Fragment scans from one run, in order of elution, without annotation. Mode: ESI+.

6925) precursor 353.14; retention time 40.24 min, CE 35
233.04 7
242.90 7
262.55 8
264.26 8
293.10 8
294.58 13
309.12 17
311.20 15
317.27 7
325.17 38
335.18 100
336.08 7
338.11 7
344.29 24

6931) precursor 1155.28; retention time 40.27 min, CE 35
436.95 28
517.41 31
558.16 19
577.05 100
697.31 37
741.11 22
816.53 36
864.93 65
867.11 20
877.25 22
983.61 21
1003.23 69
1029.16 25
1136.39 26

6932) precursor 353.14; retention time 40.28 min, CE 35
226.09 8
238.23 19
244.94 13
263.15 9
266.88 14
293.03 11
307.13 10
308.22 11
311.14 20
317.32 22
323.07 9
325.08 33
335.09 100
336.33 17

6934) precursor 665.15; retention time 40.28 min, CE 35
247.10 100
271.06 20
273.04 19
289.10 65
301.11 76
377.14 39
389.15 33
409.20 96
427.11 58
435.24 40
495.21 50
497.19 50
513.15 79
539.03 64

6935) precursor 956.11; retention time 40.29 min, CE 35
277.00 47
279.24 71
303.06 100
303.91 46
410.73 44
430.01 63
448.01 100
462.16 51
635.21 36
785.01 38
786.07 37
804.56 78
928.95 77
937.62 48

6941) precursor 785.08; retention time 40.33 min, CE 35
258.96 14
276.99 100
303.04 66
321.10 8
329.11 16
355.06 12
357.11 7
383.12 11
385.18 13
401.07 10
411.08 20
429.13 30
447.09 19
465.05 10

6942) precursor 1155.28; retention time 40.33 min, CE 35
409.09 28
535.31 33
575.28 25
577.14 87
579.32 27
786.50 39
859.07 44
864.90 90
866.42 98
867.15 100
876.77 35
888.76 51
1028.95 36
1136.14 44

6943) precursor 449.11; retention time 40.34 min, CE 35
176.94 3
255.05 25
256.11 3
281.17 4
287.06 5
294.92 13
307.04 10
312.96 4
325.06 48
385.19 3
395.06 4
403.21 4
413.14 33
431.16 100

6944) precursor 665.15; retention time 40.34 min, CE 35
247.01 100
271.11 17
273.04 16
289.01 60
301.09 82
376.96 41
389.13 31
409.16 86
427.03 51
435.22 44
495.13 53
497.20 44
513.23 91
538.99 60

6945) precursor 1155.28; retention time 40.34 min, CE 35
409.09 25
535.33 20
577.11 100
578.91 55
713.29 30
847.00 16
859.04 26
865.00 64
867.06 61
877.02 23
984.97 24
1003.17 32
1011.06 17
1137.14 29

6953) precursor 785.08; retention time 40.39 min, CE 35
259.05 16
276.99 100
302.99 68
321.13 10
329.03 13
355.14 12
367.18 9
383.12 11
385.17 16
401.14 9
411.08 19
429.07 32
447.11 20
465.17 8

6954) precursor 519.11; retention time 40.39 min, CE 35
271.01 100
433.18 2
475.09 3

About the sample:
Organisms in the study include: Daucus carota, Capsicum annuum, Malus pumila, Brassica oleracea var. italica
MS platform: LTQ-FT (Thermo Fisher Scientific)
Sample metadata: organism: Fragaria x ananassa; isolate: KDRI2022_SE62_KP015; tissue: fruit
Title: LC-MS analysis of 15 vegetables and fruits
